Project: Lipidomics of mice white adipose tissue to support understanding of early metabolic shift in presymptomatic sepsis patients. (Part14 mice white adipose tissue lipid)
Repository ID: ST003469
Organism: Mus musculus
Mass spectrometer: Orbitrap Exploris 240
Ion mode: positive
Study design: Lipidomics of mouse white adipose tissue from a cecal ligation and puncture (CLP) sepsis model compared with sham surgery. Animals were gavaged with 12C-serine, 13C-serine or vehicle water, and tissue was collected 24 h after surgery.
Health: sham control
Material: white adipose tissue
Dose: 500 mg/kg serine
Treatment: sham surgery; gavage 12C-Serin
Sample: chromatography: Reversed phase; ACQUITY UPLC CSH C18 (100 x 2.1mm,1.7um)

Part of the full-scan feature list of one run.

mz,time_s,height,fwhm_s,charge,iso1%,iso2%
521.137,287,3.0e6,6,-,-,-
802.246,287,2.3e6,7,-,-,-
285.010,288,8.3e6,5,-,-,-
778.352,288,6.8e6,6,1,49,-
790.247,288,5.7e6,8,-,-,-
746.194,288,5.2e6,5,-,-,-
520.139,288,5.0e6,5,-,-,-
281.051,288,4.9e6,6,-,-,-
505.105,288,4.2e6,5,-,-,-
415.036,288,4.0e6,6,-,-,-
792.246,288,3.5e6,8,-,-,-
758.222,288,3.1e6,4,-,-,-
761.210,289,4.2e6,6,1,73,-
361.025,289,3.4e6,3,-,-,-
308.026,289,3.4e6,6,-,-,-
315.093,289,3.0e6,7,-,-,-
836.294,289,7.3e6,8,-,-,-
822.278,290,3.3e6,4,-,-,-
667.176,290,2.7e6,3,-,-,-
926.251,291,1.3e6,8,-,-,-
810.262,291,1.1e6,3,-,-,-
630.193,292,2.3e6,37,1,40,-
821.238,292,1.2e6,5,-,-,-
823.277,292,6.1e5,3,-,-,-
751.620,293,4.9e6,5,1,59,16
912.197,293,4.7e6,4,1,60,49
376.314,293,3.3e6,4,2,50,-
629.196,293,2.8e6,40,-,-,-
698.498,293,1.9e6,3,-,-,-
238.099,293,1.8e6,79,-,-,-
653.442,293,9.6e5,3,-,-,-
672.242,293,9.6e5,16,-,-,-
969.262,293,7.8e5,3,-,-,-
557.152,293,9.1e5,3,-,-,-
852.240,293,7.3e5,5,-,-,-
615.162,293,6.9e5,13,-,-,-
573.126,294,2.2e6,3,1,37,-
850.252,294,1.0e6,14,-,-,-
580.228,295,7.4e5,4,-,-,-
628.195,295,5.0e6,40,-,-,-
705.212,296,3.3e6,49,1,47,-
788.196,296,1.8e6,5,1,62,-
730.245,296,1.3e6,8,-,-,-
928.250,296,7.5e5,8,-,-,-
672.130,296,5.2e5,6,-,-,-
818.242,297,2.2e6,7,-,-,-
805.227,297,1.4e6,3,-,-,-
764.106,297,1.2e6,5,-,-,-
764.270,297,9.9e5,5,-,-,-
728.143,297,7.6e5,7,-,-,-
727.142,297,6.8e5,7,-,-,-
783.110,298,3.3e6,7,1,76,73
669.176,298,1.1e6,6,-,-,-
655.103,298,9.0e5,4,1,41,-
822.147,298,7.0e5,5,1,67,-
623.041,298,5.2e5,4,-,-,-
645.476,298,2.9e6,5,2,77,-
804.227,298,1.6e6,4,-,-,-
807.224,298,5.5e5,3,1,56,-
802.162,299,1.8e6,5,1,58,35
776.327,299,1.0e6,9,-,-,-
430.653,299,9.8e5,6,3,88,-
758.276,299,8.9e5,10,-,-,-
732.245,300,7.2e5,11,-,-,-
731.246,300,7.3e5,9,-,-,-
867.230,300,6.7e5,10,-,-,-
595.136,301,9.0e5,9,1,56,-
778.156,301,5.7e5,5,-,-,-
503.108,302,6.7e6,5,1,46,31
624.255,302,2.1e6,5,1,49,35
614.162,302,1.7e6,16,-,-,-
568.457,302,7.6e6,5,1,40,9
613.164,302,2.3e6,15,-,-,-
686.182,302,1.5e6,6,1,63,46
554.175,302,1.5e6,72,-,-,-
878.247,304,5.2e5,10,1,71,-
818.243,305,3.4e6,5,1,79,62
656.190,305,2.3e6,5,1,62,47
579.196,305,9.3e5,9,-,-,-
596.223,306,2.1e6,10,1,48,37
896.166,306,9.9e5,7,1,89,77
912.197,306,3.0e6,6,1,79,76
940.227,306,1.0e6,4,-,-,-
864.231,307,1.8e6,12,1,83,65
850.178,307,1.0e6,5,1,68,68
941.229,307,1.0e6,4,1,75,43
1000.195,307,9.7e5,7,1,90,68
968.259,307,8.0e5,6,1,86,68
854.226,307,6.1e5,7,-,-,-
566.212,308,4.3e6,5,1,56,35
972.164,308,4.7e6,9,1,95,83
822.146,308,4.6e6,5,1,77,70
878.204,308,1.0e6,4,1,70,71
1028.227,309,1.4e6,8,1,88,84
852.232,309,9.2e5,10,1,81,-
819.171,309,5.7e5,7,1,79,67
892.260,309,5.6e5,10,1,76,61
595.137,310,5.0e6,5,1,54,38
672.219,310,1.7e6,5,1,66,49
655.194,310,9.1e5,5,-,-,-
